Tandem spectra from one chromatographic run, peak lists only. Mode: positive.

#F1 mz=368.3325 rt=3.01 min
118.0852; 100 / 119.0878; 5

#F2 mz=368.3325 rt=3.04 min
118.0852; 100

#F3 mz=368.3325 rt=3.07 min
118.0852; 100

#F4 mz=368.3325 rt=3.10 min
118.0852; 100 / 119.0901; 5

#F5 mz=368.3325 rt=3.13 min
118.0852; 100 / 119.0901; 6

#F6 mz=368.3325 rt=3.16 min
118.0852; 100 / 119.0945; 6

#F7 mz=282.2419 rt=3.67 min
107.0858; 46 / 109.1003; 48 / 111.1141; 58 / 114.0885; 66 / 121.1036; 62 / 125.0989; 46 / 135.1163; 88 / 149.1303; 59 / 247.2467; 100 / 265.2516; 73

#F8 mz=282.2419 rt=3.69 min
100.0754; 43 / 107.0836; 45 / 109.1024; 52 / 111.1184; 47 / 114.0885; 44 / 121.0991; 57 / 135.1163; 69 / 149.1328; 56 / 247.2435; 100 / 265.2549; 66

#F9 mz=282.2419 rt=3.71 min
100.0733; 38 / 107.0836; 32 / 109.1003; 36 / 111.1141; 51 / 114.0885; 37 / 121.1013; 47 / 135.1163; 68 / 149.1328; 42 / 247.2403; 100 / 265.2516; 59

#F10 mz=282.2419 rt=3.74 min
100.0774; 36 / 107.0858; 34 / 109.1024; 48 / 111.1184; 67 / 114.0907; 39 / 121.1013; 53 / 135.1187; 83 / 149.1328; 58 / 247.2435; 100 / 265.2483; 67

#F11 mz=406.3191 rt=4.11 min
360.3219; 100 / 361.3208; 15

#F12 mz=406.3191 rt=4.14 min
360.3219; 100 / 361.3246; 20

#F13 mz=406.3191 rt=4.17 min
360.3219; 100 / 361.3208; 14

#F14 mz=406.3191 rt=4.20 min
360.3258; 100 / 361.3246; 15

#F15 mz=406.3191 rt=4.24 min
360.3258; 100 / 361.3208; 17 / 367.2802; 14

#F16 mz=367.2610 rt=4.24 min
118.0874; 100

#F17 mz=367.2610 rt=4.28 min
118.0852; 100

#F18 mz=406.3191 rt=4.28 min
360.3258; 100 / 361.3285; 17 / 367.2762; 11

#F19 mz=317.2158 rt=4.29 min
119.0834; 75 / 121.1013; 82 / 133.1022; 91 / 135.1163; 64 / 147.1158; 73 / 149.1353; 49 / 161.1311; 100 / 173.1329; 51 / 175.1471; 73 / 285.2249; 62

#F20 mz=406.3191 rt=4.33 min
360.3258; 100 / 361.3208; 14

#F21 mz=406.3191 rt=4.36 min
360.3219; 100 / 361.3246; 14

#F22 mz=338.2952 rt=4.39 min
109.1003; 52 / 112.0760; 37 / 114.0907; 37 / 135.1163; 55 / 226.2532; 89 / 252.2684; 100 / 280.2638; 86 / 301.0755; 47 / 303.2985; 54 / 321.3181; 64

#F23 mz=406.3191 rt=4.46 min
360.3219; 100 / 361.3246; 15

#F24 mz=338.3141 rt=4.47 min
109.1024; 61 / 111.1163; 74 / 114.0885; 60 / 121.0968; 100 / 135.1187; 65 / 149.1278; 60 / 163.1502; 48 / 301.0791; 87 / 303.3128; 69 / 321.3181; 92

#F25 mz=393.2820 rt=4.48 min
109.0981; 11 / 118.0874; 100 / 149.0204; 47 / 150.0262; 30 / 163.1502; 8 / 177.1648; 7 / 201.1714; 7 / 203.1817; 7 / 281.1826; 11 / 297.2570; 13

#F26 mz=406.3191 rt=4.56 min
360.3258; 100 / 361.3285; 17

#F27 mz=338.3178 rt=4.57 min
100.0754; 38 / 109.1003; 71 / 111.0818; 48 / 121.1036; 48 / 135.1187; 57 / 149.1353; 49 / 298.3162; 46 / 301.0720; 84 / 303.3021; 85 / 321.3145; 100

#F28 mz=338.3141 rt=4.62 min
109.1003; 33 / 111.1184; 33 / 114.0907; 49 / 121.1013; 39 / 135.1139; 41 / 149.1353; 41 / 298.3127; 100 / 301.0755; 86 / 303.3057; 46 / 321.3181; 61

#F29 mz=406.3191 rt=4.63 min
360.3219; 100 / 361.3285; 14

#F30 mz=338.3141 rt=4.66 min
100.0733; 37 / 109.1003; 56 / 111.1163; 43 / 114.0929; 43 / 121.0991; 56 / 135.1163; 49 / 149.1353; 42 / 301.0791; 95 / 303.3092; 56 / 321.3145; 100

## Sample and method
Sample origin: Gambierdiscus balechii
Preparation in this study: Dinoflagellate cell extracts analysed by UPLC-HRMS/MS (ACQUITY UPLC H-Class) in data-dependent acquisition mode; molecular networking in GNPS.
This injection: method: DDA UPLC-HRMS/MS; strain: GtoxSAM092414; material: dinoflagellate cell extract
Project: Global mass spectrometric analysis reveals chemical diversity of secondary metabolites and 44-methylgambierone production in Philippine Gambierdiscus strains
Keywords: maitotoxin, marine toxins, ciguatoxin, ciguatera poisoning, dinoflagellates, secondary metabolites
